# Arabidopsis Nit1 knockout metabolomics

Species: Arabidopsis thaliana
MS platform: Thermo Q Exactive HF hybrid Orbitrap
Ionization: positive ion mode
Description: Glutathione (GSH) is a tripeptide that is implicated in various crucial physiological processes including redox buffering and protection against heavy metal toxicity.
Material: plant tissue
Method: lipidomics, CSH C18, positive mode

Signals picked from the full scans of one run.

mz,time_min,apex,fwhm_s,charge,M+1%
608.474,3.05,4.8e5,2,-,-
748.476,3.06,7.5e5,2,1,41
150.354,3.06,5.0e5,3,-,-
181.122,3.07,7.7e5,3,-,-
796.554,3.07,6.0e5,2,1,51
467.280,3.07,5.2e5,2,-,-
918.662,3.07,4.3e5,2,2,131
214.102,3.08,1.2e6,21,-,-
214.106,3.08,4.4e5,45,-,-
141.001,3.09,3.7e6,23,-,-
1076.901,3.09,3.4e6,3,3,209
311.237,3.09,2.9e6,2,1,29
490.385,3.09,1.5e6,2,2,49
1084.230,3.09,6.6e5,2,3,145
780.527,3.09,2.1e6,2,1,56
607.292,3.09,6.4e5,2,1,45
599.410,3.10,1.9e6,2,-,-
450.379,3.10,1.7e6,3,1,33
415.342,3.10,7.1e5,2,-,-
854.555,3.10,6.7e5,4,1,60
433.353,3.10,5.8e5,2,-,-
379.264,3.11,2.6e6,2,1,30
363.269,3.11,9.1e5,3,1,35
1060.347,3.11,7.4e5,8,-,-
242.121,3.11,6.0e5,107,-,-
131.163,3.12,8.8e5,42,-,-
366.264,3.12,8.4e5,17,1,26
436.342,3.12,6.1e5,3,-,-
437.342,3.12,1.4e6,2,1,32
609.413,3.12,5.9e5,2,-,-
815.493,3.12,5.7e5,2,-,-
535.401,3.12,4.2e5,2,2,54
146.064,3.13,4.2e5,16,-,-
757.465,3.13,4.2e5,3,-,-
441.394,3.14,4.3e6,2,1,30
481.387,3.14,3.0e6,2,1,30
479.252,3.14,1.6e6,4,1,21
489.281,3.14,1.6e6,4,1,30
1060.598,3.14,6.8e5,6,-,-
1059.845,3.14,6.1e5,13,1,70
567.420,3.15,1.2e6,3,1,50
754.467,3.15,1.0e6,2,1,46
812.504,3.15,6.3e5,3,-,-
216.095,3.15,8.5e5,11,-,-
811.498,3.15,6.4e5,3,-,-
214.074,3.15,4.7e5,10,-,-
214.099,3.16,9.0e5,4,-,-
1060.096,3.16,7.0e5,9,-,-
708.518,3.16,6.1e5,3,-,-
483.263,3.16,4.5e5,3,-,-
783.466,3.17,4.1e6,2,1,54
437.267,3.17,3.4e6,3,1,24
1148.672,3.17,2.9e6,1,3,182
485.361,3.17,1.4e6,2,1,28
778.510,3.17,1.3e6,2,1,38
463.379,3.17,6.9e5,2,-,-
848.542,3.17,6.8e5,2,1,51
265.253,3.17,5.0e5,3,-,-
786.529,3.17,4.4e5,3,-,-
140.068,3.17,4.2e5,3,-,-
444.369,3.17,4.9e6,3,1,31
413.784,3.17,6.1e5,2,-,-
844.498,3.18,6.4e5,2,1,48
567.442,3.18,5.9e5,2,-,-
281.165,3.18,5.3e5,24,-,-
519.407,3.19,2.8e6,3,2,50
826.521,3.19,1.8e6,2,1,41
849.454,3.19,6.6e5,2,-,-
1020.779,3.19,5.3e5,2,1,58
787.495,3.20,2.7e6,3,1,52
822.566,3.20,1.5e6,3,1,53
803.493,3.20,7.6e5,2,-,-
872.565,3.20,6.0e5,2,-,-
874.558,3.20,5.6e5,2,1,53
258.098,3.20,5.2e5,161,-,-
834.565,3.20,5.0e5,3,-,-
428.789,3.20,5.0e5,4,2,75
838.563,3.20,4.7e5,2,-,-
523.361,3.21,4.5e6,2,1,29
600.418,3.21,4.4e6,4,-,-
518.406,3.21,2.4e6,3,-,-
828.494,3.21,2.2e6,2,-,-
599.410,3.21,1.3e6,4,-,-
359.316,3.21,9.4e5,2,-,-
150.354,3.21,7.0e5,3,-,-
833.449,3.21,6.3e5,2,-,-
843.524,3.21,5.0e5,2,-,-
341.306,3.21,4.9e5,2,-,-
483.368,3.21,4.8e5,2,-,-
150.357,3.21,4.3e5,3,-,-
796.550,3.21,4.0e6,6,1,44
784.513,3.21,9.8e5,2,1,40
436.342,3.21,9.8e5,5,-,-
666.471,3.22,2.6e6,2,1,38
310.311,3.22,2.6e6,2,1,19
301.141,3.22,2.2e6,4,1,19
413.267,3.22,1.4e6,4,-,-
688.454,3.22,7.8e5,2,1,34
722.476,3.23,7.3e5,2,-,-
141.001,3.23,3.8e6,18,1,8
830.555,3.23,1.8e6,3,1,43
131.163,3.23,9.4e5,8,-,-
975.566,3.23,8.1e5,2,1,61
818.531,3.23,8.0e5,3,1,43
410.778,3.23,7.8e5,3,2,40
206.090,3.23,7.5e5,22,-,-
433.799,3.23,6.0e5,3,-,-
565.405,3.23,5.8e5,3,-,-
160.023,3.23,4.7e5,4,-,-
181.122,3.24,1.6e6,4,1,13
806.457,3.24,1.4e6,2,1,42
441.797,3.24,6.6e5,4,2,74
214.074,3.24,4.6e5,4,-,-
783.466,3.25,1.9e6,2,-,-
190.870,3.25,4.9e5,2,-,-
811.497,3.25,4.2e5,2,-,-
810.529,3.26,4.8e6,2,1,46
1071.569,3.26,4.5e6,2,3,191
812.544,3.26,4.1e6,3,1,31
794.534,3.26,3.7e6,3,1,48
829.509,3.26,2.8e6,2,1,50
848.581,3.26,2.2e6,3,1,45
548.427,3.26,1.8e6,3,2,67
567.421,3.26,1.8e6,3,1,38
820.550,3.26,1.7e6,6,1,54
527.337,3.26,1.4e6,3,1,26
190.620,3.26,1.1e6,2,-,-
792.518,3.26,1.0e6,2,1,37
1077.243,3.26,9.6e5,1,3,120
236.074,3.26,8.6e5,62,-,-
778.510,3.26,8.4e5,2,1,66
190.625,3.26,7.4e5,2,-,-
786.528,3.26,5.5e5,3,-,-
489.313,3.26,1.7e6,2,1,40
232.120,3.26,1.2e6,24,-,-
365.324,3.26,1.2e6,3,-,-
140.068,3.26,6.8e5,3,-,-
506.339,3.26,6.4e5,2,-,-
611.468,3.27,3.5e6,3,1,41
557.443,3.27,1.9e6,2,2,94
285.279,3.27,1.7e6,2,-,-
249.258,3.27,7.4e5,2,-,-
1078.819,3.27,5.6e5,2,1,63
780.526,3.28,4.8e6,2,1,47
808.558,3.28,3.3e6,3,1,56
773.520,3.28,2.0e6,3,1,47
682.467,3.28,1.5e6,2,-,-
660.461,3.28,9.7e5,2,1,55
425.342,3.28,9.0e5,2,-,-
736.598,3.28,7.8e5,2,2,117
791.553,3.28,6.5e5,2,-,-
970.610,3.28,5.6e5,3,1,61
413.342,3.28,5.1e5,2,-,-
806.536,3.28,2.6e6,4,1,50
776.508,3.28,1.4e6,3,1,54
772.511,3.28,7.4e5,2,-,-
770.535,3.28,4.7e5,5,1,54
607.420,3.28,4.4e5,1,-,-
736.492,3.29,4.7e6,2,1,43
629.403,3.29,2.7e6,4,1,33
420.290,3.29,5.3e5,2,-,-
798.566,3.30,2.5e6,2,1,46
163.133,3.30,1.6e6,38,-,-
758.473,3.30,1.5e6,2,1,58
787.496,3.30,1.4e6,2,-,-
828.576,3.30,1.2e6,2,1,46
335.258,3.30,8.1e5,2,-,-
790.559,3.30,7.3e5,2,-,-
304.264,3.30,5.9e5,2,-,-
744.518,3.30,5.8e5,2,-,-
801.578,3.30,4.7e5,2,-,-
900.596,3.30,4.7e5,3,-,-
559.399,3.30,4.4e5,2,-,-
811.497,3.30,4.6e6,2,1,61
567.420,3.30,2.1e6,3,1,43
856.571,3.30,1.7e6,3,1,54
262.253,3.30,1.1e6,2,1,19
336.326,3.30,9.7e5,2,1,23
449.286,3.30,5.8e5,2,-,-
627.463,3.30,4.6e5,3,1,42
624.447,3.31,7.3e5,2,-,-
256.227,3.31,5.7e5,2,-,-
419.295,3.31,4.3e5,2,-,-
817.472,3.32,4.5e6,3,-,-
441.797,3.33,7.0e5,3,2,50
407.314,3.33,5.6e5,2,-,-
628.196,3.34,1.5e6,2,1,54
730.467,3.34,1.1e6,2,1,46
882.586,3.34,1.1e6,4,1,51
788.544,3.34,9.5e5,2,1,41
815.528,3.34,6.9e5,3,1,45
607.421,3.34,5.2e5,2,1,53
577.448,3.35,2.8e6,3,2,65
826.523,3.35,6.8e5,3,1,54
214.080,3.36,1.3e6,14,-,-
479.353,3.36,1.3e6,2,1,47
394.295,3.36,9.6e5,2,-,-
216.095,3.36,7.7e5,25,-,-
214.074,3.36,4.7e5,10,-,-
399.251,3.36,4.3e5,2,-,-
